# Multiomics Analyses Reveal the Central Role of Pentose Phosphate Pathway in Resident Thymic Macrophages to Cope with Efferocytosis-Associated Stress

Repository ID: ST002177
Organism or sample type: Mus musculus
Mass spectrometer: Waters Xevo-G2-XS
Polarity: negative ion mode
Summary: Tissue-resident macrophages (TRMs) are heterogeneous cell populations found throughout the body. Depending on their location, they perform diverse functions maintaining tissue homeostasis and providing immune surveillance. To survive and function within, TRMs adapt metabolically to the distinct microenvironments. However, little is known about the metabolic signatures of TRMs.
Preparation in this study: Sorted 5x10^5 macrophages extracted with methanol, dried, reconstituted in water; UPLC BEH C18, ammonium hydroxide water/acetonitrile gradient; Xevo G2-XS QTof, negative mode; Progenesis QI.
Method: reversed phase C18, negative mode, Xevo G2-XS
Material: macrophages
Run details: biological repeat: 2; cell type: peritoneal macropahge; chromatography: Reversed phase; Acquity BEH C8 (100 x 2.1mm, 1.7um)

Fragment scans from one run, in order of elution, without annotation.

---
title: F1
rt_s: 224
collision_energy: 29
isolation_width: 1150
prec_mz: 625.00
mass: [78.96,96.96,115.92,146.97,153.00,183.01,184.02,197.03,255.23,283.26,295.25,296.25,297.15,303.23,309.15,313.26,314.26,419.26]
y: [13.8,27.3,13.8,11.1,50.9,100.0,22.0,64.2,16.0,56.4,74.3,14.3,37.0,17.1,14.6,88.3,21.1,12.4]

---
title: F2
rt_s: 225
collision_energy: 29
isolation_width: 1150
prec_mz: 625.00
mass: [76.97,96.96,115.92,153.00,183.01,184.02,197.03,198.03,255.23,283.26,295.25,296.25,297.15,298.16,303.23,309.16,313.26,314.26,419.26]
y: [6.0,15.8,6.4,23.3,100.0,19.0,19.3,8.7,8.4,27.4,38.0,8.5,34.2,6.7,9.0,7.0,40.3,10.5,6.0]

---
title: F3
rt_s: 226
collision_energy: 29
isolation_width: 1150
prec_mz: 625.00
mass: [96.96,153.00,183.01,184.02,197.03,198.03,255.23,283.26,295.25,296.25,297.15,298.16,303.24,309.15,313.26,314.26,501.14]
y: [17.1,22.4,100.0,19.8,48.7,22.7,7.9,24.7,37.6,7.3,46.8,7.8,6.7,6.9,42.9,9.2,12.6]

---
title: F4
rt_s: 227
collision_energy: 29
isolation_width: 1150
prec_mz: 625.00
mass: [96.96,153.00,183.01,184.02,185.01,197.03,255.23,283.26,295.25,296.25,297.15,298.16,303.23,309.15,309.16,313.26,314.26,501.13,501.14]
y: [9.3,11.9,100.0,17.3,3.6,6.9,4.7,12.0,17.4,3.5,24.0,4.2,4.1,3.2,4.2,21.6,4.9,6.0,6.5]

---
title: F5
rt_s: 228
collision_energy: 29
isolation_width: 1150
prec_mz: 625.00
mass: [153.00,183.01,184.02,185.01,295.24,297.15,298.16,313.25]
y: [2.3,100.0,9.1,3.1,3.4,21.4,2.9,3.8]

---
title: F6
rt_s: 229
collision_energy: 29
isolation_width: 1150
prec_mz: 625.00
mass: [96.96,183.01,184.02,185.01,295.25,297.15,298.16,313.26]
y: [9.5,100.0,8.0,3.1,2.4,22.2,3.1,2.7]

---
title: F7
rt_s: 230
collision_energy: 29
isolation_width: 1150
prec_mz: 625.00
mass: [96.96,97.04,98.96,183.01,265.15,266.15]
y: [100.0,3.5,3.4,6.6,34.2,3.4]

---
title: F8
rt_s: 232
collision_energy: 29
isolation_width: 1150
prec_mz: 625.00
mass: [79.96,96.96,153.00,183.01,184.02,185.02,197.03,265.15,283.26,295.25,297.15,298.16,311.17,313.25]
y: [2.0,47.9,2.3,100.0,50.2,3.7,4.9,8.2,3.0,4.7,35.7,4.8,3.8,5.5]

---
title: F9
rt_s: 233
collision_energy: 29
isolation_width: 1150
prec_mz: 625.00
mass: [79.96,96.96,153.00,183.01,184.02,197.03,198.03,255.23,265.15,283.26,295.25,296.25,297.15,303.23,311.17,313.26,314.26]
y: [5.4,57.3,16.3,100.0,35.1,45.5,7.1,6.2,9.5,18.8,26.3,5.5,18.9,6.6,25.3,33.9,6.5]

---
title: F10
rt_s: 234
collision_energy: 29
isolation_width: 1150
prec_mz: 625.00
mass: [96.96,153.00,183.01,184.02,197.03,198.03,255.23,265.15,283.26,295.24,296.25,303.23,311.17,312.17,313.26,314.26]
y: [40.7,26.6,100.0,17.4,33.1,5.7,7.5,6.2,22.3,32.8,7.8,6.8,39.7,6.8,37.3,8.2]

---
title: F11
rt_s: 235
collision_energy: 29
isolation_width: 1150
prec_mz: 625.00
mass: [79.96,96.96,153.00,183.01,184.02,185.01,197.03,198.03,255.23,255.23,283.26,295.25,296.25,303.23,311.17,312.17,313.26,314.26,348.22]
y: [3.6,19.2,15.9,100.0,16.7,3.8,9.3,4.1,4.5,4.8,13.1,20.5,4.8,4.9,42.9,6.6,26.5,5.9,4.5]

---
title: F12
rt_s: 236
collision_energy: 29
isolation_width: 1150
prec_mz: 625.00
mass: [79.96,96.96,101.06,153.00,183.01,184.02,197.03,198.03,255.23,283.26,295.25,296.25,303.23,311.17,312.17,313.26,314.26,348.22]
y: [6.8,23.3,6.9,16.9,100.0,16.6,51.0,27.1,9.4,16.8,29.3,6.3,6.5,63.2,8.6,34.9,7.4,8.7]

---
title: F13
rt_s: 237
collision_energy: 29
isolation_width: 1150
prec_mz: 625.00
mass: [96.96,153.00,170.00,183.01,184.02,185.01,197.03,283.26,295.25,311.17,312.17,313.25]
y: [4.3,2.7,2.5,100.0,10.7,3.2,3.6,3.2,5.5,31.2,4.3,6.6]

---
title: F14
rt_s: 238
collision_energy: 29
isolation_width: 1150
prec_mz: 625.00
mass: [170.00,183.01,184.02,185.01,311.17,312.17,313.26]
y: [2.1,100.0,9.1,3.1,33.3,4.4,2.4]

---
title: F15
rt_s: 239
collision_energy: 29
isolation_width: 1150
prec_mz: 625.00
mass: [153.00,183.01,184.02,185.01,198.04,295.25,311.17,312.17,313.26]
y: [2.2,100.0,8.3,3.0,2.1,2.0,36.2,4.6,2.3]

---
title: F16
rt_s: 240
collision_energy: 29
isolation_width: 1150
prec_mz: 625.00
mass: [96.96,153.00,183.01,184.02,185.01,197.03,198.03,283.26,295.24,311.17,312.17,313.26,325.18]
y: [3.2,5.3,100.0,8.5,3.0,2.3,3.2,3.4,5.9,33.2,4.6,7.0,3.1]

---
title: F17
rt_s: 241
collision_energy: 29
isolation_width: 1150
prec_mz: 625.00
mass: [79.96,96.96,153.00,183.01,184.02,185.02,186.02,197.03,283.26,295.25,309.17,311.17,312.17,313.17,313.26,325.18]
y: [2.1,28.3,2.5,100.0,63.1,4.7,2.1,5.2,2.5,4.6,9.7,70.0,8.9,2.3,5.3,3.2]

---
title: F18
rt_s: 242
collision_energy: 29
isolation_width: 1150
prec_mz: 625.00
mass: [96.96,153.00,183.01,184.02,197.03,241.01,255.23,283.26,295.24,296.25,303.23,309.17,311.17,312.17,313.26,314.26,325.18]
y: [70.5,22.7,100.0,43.0,20.3,5.2,19.4,15.9,28.8,5.4,5.4,18.9,45.0,7.1,36.9,6.7,15.3]

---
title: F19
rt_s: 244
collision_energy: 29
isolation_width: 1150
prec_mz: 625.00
mass: [96.96,153.00,183.01,184.02,197.03,255.23,283.26,295.25,296.25,303.23,311.17,313.26,314.26,325.18,326.19]
y: [22.5,24.1,100.0,18.4,25.3,32.1,21.9,41.8,9.2,8.4,10.1,52.3,11.0,39.3,6.8]

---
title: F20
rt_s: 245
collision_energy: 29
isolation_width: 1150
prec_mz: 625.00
mass: [96.96,153.00,183.01,184.02,197.03,237.22,255.23,256.24,283.26,295.25,296.25,303.23,303.23,311.17,313.26,314.26,325.18,326.19]
y: [14.1,14.0,100.0,17.2,5.8,9.5,67.8,9.8,17.3,28.8,6.2,6.4,6.9,5.1,33.9,7.2,42.2,7.4]

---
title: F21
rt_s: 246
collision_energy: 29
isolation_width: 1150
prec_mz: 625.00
mass: [96.96,146.97,153.00,183.01,184.02,197.03,198.03,237.22,255.23,256.24,283.26,295.25,296.25,303.23,313.26,314.26,325.18,326.19]
y: [16.7,6.8,16.7,100.0,16.3,28.0,15.9,6.8,51.7,7.4,21.9,46.7,9.9,8.5,52.3,10.4,58.7,10.6]

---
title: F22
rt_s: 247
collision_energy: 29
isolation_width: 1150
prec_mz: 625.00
mass: [96.96,153.00,170.00,183.01,184.02,185.01,197.03,198.03,255.23,283.26,295.25,296.25,303.23,313.26,314.25,314.26,325.18,326.19]
y: [3.8,3.8,3.2,100.0,10.2,3.0,5.0,2.7,4.3,4.6,10.8,2.1,2.1,12.1,2.2,2.3,42.0,6.7]

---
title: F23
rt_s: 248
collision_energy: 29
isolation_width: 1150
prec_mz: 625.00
mass: [96.96,170.00,183.01,184.02,185.01,295.25,313.26,325.18,326.19,353.20]
y: [9.5,2.5,100.0,9.0,3.1,3.3,3.8,42.6,6.3,5.2]

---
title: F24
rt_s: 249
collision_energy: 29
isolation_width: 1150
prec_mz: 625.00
mass: [96.96,183.01,184.02,185.01,283.26,295.25,313.26,325.18,326.19,353.20]
y: [7.2,100.0,9.0,3.1,2.2,5.3,6.4,44.5,6.7,3.0]

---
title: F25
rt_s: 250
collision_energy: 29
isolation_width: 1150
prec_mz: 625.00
mass: [96.96,183.01,184.02,185.01,198.04,283.26,295.25,313.26,325.18,326.19,374.25,375.25]
y: [2.6,100.0,8.5,3.3,4.3,2.4,6.0,7.3,48.4,7.5,21.4,4.0]

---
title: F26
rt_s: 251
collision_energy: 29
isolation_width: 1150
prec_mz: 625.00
mass: [96.96,183.01,184.02,232.11,289.18,290.19,316.17,325.18,374.25,374.37,374.47,374.54,375.25,376.25]
y: [12.3,4.0,2.5,6.9,4.2,7.8,2.3,2.8,100.0,5.1,2.2,2.1,48.4,4.1]

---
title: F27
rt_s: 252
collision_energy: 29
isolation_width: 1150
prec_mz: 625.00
mass: [96.96,183.01,184.02,232.11,290.19,325.18,374.24,374.40,375.25]
y: [3.3,11.6,8.7,3.1,3.6,10.5,100.0,2.7,22.6]

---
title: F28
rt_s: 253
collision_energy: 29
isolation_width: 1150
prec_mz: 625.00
mass: [96.96,183.01,184.02,232.11,290.19,295.25,313.26,325.18,339.20,374.24,375.25,441.25]
y: [4.5,9.5,3.7,2.5,3.0,5.1,6.0,4.0,2.4,100.0,16.6,4.7]

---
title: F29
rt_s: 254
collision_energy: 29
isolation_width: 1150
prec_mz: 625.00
mass: [96.96,153.00,183.01,184.02,232.11,255.23,283.26,290.19,295.25,296.25,303.23,313.26,314.26,325.18,339.20,374.24,375.25,441.25,485.28]
y: [8.1,4.9,16.8,2.9,2.7,3.2,5.5,2.9,14.3,2.7,3.3,16.7,3.4,2.4,7.3,100.0,17.4,6.3,2.5]

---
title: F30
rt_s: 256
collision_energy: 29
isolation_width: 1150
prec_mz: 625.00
mass: [78.96,96.96,149.00,153.00,183.01,205.16,255.23,283.26,295.25,296.25,303.23,313.26,314.26,339.20,355.17,374.24,375.25,485.28]
y: [6.4,12.6,35.9,33.3,29.0,30.2,5.8,11.8,29.0,5.5,6.2,33.6,7.1,12.0,28.3,100.0,16.6,20.3]

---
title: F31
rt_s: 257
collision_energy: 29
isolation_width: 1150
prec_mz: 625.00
mass: [78.96,96.96,149.00,153.00,183.01,184.02,205.16,206.16,283.26,295.25,313.26,339.20,340.20,355.17,356.17,374.24,375.25,385.18,529.30]
y: [12.2,5.5,100.0,20.1,79.9,7.4,81.6,8.9,6.8,14.9,18.4,43.0,7.2,90.6,13.0,30.4,5.4,7.2,6.9]

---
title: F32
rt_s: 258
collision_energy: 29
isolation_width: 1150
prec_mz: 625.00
mass: [96.96,149.00,153.00,170.01,183.01,184.02,185.01,205.16,283.26,295.25,303.23,313.26,339.20,340.20,341.20,355.17,374.24,573.33,653.30]
y: [2.5,8.0,7.1,2.8,100.0,8.7,3.0,6.1,2.8,7.1,2.2,8.7,60.4,9.5,2.3,6.5,9.9,2.0,5.0]

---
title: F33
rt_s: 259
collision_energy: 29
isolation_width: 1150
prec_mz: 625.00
mass: [75.01,96.96,153.00,183.01,184.02,185.01,255.23,283.26,295.25,296.25,303.23,313.26,314.26,339.20,340.20,341.20,374.24,375.24,653.30]
y: [3.3,3.8,9.8,100.0,9.2,2.9,10.0,5.5,14.4,2.8,3.4,17.3,3.5,60.6,9.4,2.5,12.3,2.6,4.6]

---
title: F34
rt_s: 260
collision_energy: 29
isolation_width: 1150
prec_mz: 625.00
mass: [75.01,96.96,153.00,183.01,184.02,185.01,198.03,217.07,255.23,283.26,295.25,296.25,303.23,313.26,314.26,339.20,340.20,341.20,374.24]
y: [3.2,3.6,7.6,100.0,8.1,2.8,4.0,2.7,11.7,5.8,15.9,3.2,3.7,19.6,3.6,66.2,10.0,2.5,10.5]

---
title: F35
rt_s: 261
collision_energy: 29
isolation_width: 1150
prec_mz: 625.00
mass: [96.96,153.00,183.01,184.02,255.23,283.26,295.25,296.25,303.23,313.26,314.26,331.27,339.20,340.20,374.24,473.28]
y: [17.2,18.0,89.7,56.0,17.3,18.4,62.0,12.0,20.7,78.1,13.7,7.6,100.0,16.1,22.4,19.3]

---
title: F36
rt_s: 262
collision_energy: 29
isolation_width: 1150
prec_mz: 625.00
mass: [96.96,153.00,183.01,184.02,283.26,295.25,303.23,313.26,337.20,339.20,340.20,374.24,473.28,474.29,475.29]
y: [6.0,2.9,16.7,14.2,3.8,7.4,3.4,8.8,2.0,25.3,3.9,2.2,100.0,24.7,2.9]

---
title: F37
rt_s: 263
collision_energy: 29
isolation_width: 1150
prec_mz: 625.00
mass: [96.96,153.00,183.01,184.02,241.01,255.23,283.26,284.27,295.25,296.25,303.23,313.26,314.26,315.05,337.20,339.20,374.24,419.26,473.28,474.29,599.32]
y: [31.4,28.4,16.4,6.4,16.1,6.9,47.9,7.6,32.3,6.2,7.9,40.0,7.6,13.9,12.1,11.7,7.5,7.1,100.0,23.2,19.3]

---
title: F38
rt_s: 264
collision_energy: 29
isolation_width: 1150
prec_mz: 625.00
mass: [96.96,146.97,153.00,183.01,241.01,255.23,283.26,295.25,296.25,303.23,313.26,314.26,331.27,339.20,374.24,419.26,473.28,599.32]
y: [17.8,7.9,29.8,28.4,8.3,23.5,45.1,85.2,15.5,19.2,100.0,18.9,9.9,9.3,14.5,11.1,15.1,8.9]

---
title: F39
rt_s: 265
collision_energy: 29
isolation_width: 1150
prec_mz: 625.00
mass: [96.96,146.97,153.00,183.01,217.07,255.23,281.25,283.26,295.25,296.25,303.23,313.26,314.26,331.26,339.20,374.24,419.26,473.28]
y: [13.0,7.5,16.2,24.7,5.9,17.0,6.1,23.1,83.5,15.9,18.2,100.0,18.6,8.9,6.9,11.5,8.4,10.1]

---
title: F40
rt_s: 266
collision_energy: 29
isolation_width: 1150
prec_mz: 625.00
mass: [96.96,146.97,153.00,183.01,217.07,255.23,281.25,283.26,295.25,296.25,303.23,313.26,314.26,331.26,339.20,374.25,419.25]
y: [12.4,8.1,14.6,25.7,5.6,17.5,5.4,21.5,83.3,15.0,17.9,100.0,18.6,8.8,5.0,9.7,8.8]

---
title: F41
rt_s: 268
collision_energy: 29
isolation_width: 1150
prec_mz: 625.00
mass: [96.96,146.97,153.00,183.01,255.23,279.23,281.25,283.26,295.25,296.25,303.23,313.26,314.26,329.25,331.27,374.24,419.26]
y: [12.9,7.6,14.6,24.7,15.9,5.1,6.8,21.7,85.6,16.7,18.7,100.0,18.5,4.9,9.2,8.5,8.7]

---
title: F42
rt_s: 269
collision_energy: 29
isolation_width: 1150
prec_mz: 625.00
mass: [96.96,146.97,153.00,183.01,255.23,281.25,283.26,295.24,296.25,303.23,313.26,314.26,331.26,374.24,381.23,382.24,419.26]
y: [44.5,7.8,14.7,21.3,18.4,7.6,21.6,80.9,16.3,19.7,100.0,19.3,9.2,6.8,35.5,6.0,8.6]

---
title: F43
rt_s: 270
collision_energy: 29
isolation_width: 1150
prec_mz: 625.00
mass: [96.96,146.97,153.00,183.01,253.22,255.23,279.23,281.25,283.26,295.25,296.25,303.23,313.26,314.26,331.27,374.24,381.23,419.26]
y: [33.6,8.6,13.3,20.8,6.8,21.2,5.3,6.1,22.0,86.6,16.3,19.3,100.0,18.7,9.3,5.9,20.7,9.3]

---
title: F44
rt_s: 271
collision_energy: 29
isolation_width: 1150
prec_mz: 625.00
mass: [96.96,146.97,153.00,183.01,255.23,265.25,283.26,284.27,295.25,296.25,303.23,313.26,314.26,321.21,331.27,374.25,419.26]
y: [53.8,5.6,7.1,12.2,10.4,8.3,100.0,15.2,42.1,7.9,9.8,48.5,8.8,7.1,4.6,4.0,4.9]

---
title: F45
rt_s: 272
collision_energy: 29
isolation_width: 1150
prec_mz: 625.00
mass: [96.96,146.97,153.00,183.01,255.23,265.25,283.26,284.27,295.25,296.25,303.23,313.26,314.26,331.27,419.26,425.26,426.26]
y: [48.6,8.5,13.0,19.1,16.2,7.6,100.0,16.7,75.5,14.5,17.1,87.6,16.4,8.5,8.4,45.6,7.6]

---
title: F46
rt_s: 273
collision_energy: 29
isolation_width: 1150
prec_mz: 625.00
mass: [78.96,96.96,146.97,153.00,183.01,255.23,279.23,281.25,283.26,284.27,295.25,296.25,303.23,313.26,314.26,331.26,419.25,425.26]
y: [5.1,17.2,7.8,13.6,17.1,17.1,4.9,4.9,53.1,8.2,87.9,16.7,21.2,100.0,19.5,9.5,9.9,6.8]

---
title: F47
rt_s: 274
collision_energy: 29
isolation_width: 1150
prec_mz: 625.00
mass: [96.96,146.97,153.00,183.01,255.23,281.25,283.26,284.27,295.25,296.25,303.23,313.26,314.26,331.27,419.25,469.28,470.29]
y: [16.6,6.6,12.7,14.2,20.9,5.5,38.2,5.7,82.3,14.8,20.4,100.0,18.0,8.8,9.3,27.1,5.1]

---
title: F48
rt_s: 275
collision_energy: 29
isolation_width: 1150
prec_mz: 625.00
mass: [96.96,146.97,153.00,183.01,196.04,255.23,256.24,279.23,281.25,283.26,295.24,296.25,303.23,313.26,314.26,331.26,419.25,469.28,513.31]
y: [11.6,5.7,12.6,13.7,6.0,60.6,7.5,5.2,5.3,26.2,79.0,14.6,17.9,100.0,17.1,8.6,8.8,4.7,9.5]

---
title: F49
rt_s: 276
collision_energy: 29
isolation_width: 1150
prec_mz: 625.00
mass: [96.96,146.97,153.00,183.01,255.23,256.24,279.23,281.25,283.26,295.25,296.25,303.23,313.26,314.26,331.27,419.25,513.31,557.34]
y: [10.9,6.0,12.2,14.3,43.4,5.5,6.0,5.9,23.9,83.1,15.9,19.8,100.0,18.6,8.6,9.9,7.4,4.7]

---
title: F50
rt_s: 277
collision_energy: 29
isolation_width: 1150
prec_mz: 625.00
mass: [96.96,146.97,153.00,183.01,255.23,279.23,281.25,283.26,284.27,295.24,296.25,303.23,313.26,314.26,327.23,331.27,419.26,557.33]
y: [9.1,6.0,12.3,12.3,20.7,5.6,5.1,22.1,3.8,77.5,15.3,18.8,100.0,18.6,3.7,9.5,9.5,3.7]

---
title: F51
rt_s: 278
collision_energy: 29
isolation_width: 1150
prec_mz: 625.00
mass: [75.01,96.96,146.97,153.00,183.01,255.23,279.23,281.25,283.26,284.27,295.25,296.25,303.23,313.26,314.26,331.27,419.26]
y: [7.0,9.5,5.2,13.6,11.4,17.1,6.3,4.7,41.9,6.1,81.7,15.9,19.5,100.0,18.4,8.8,9.5]
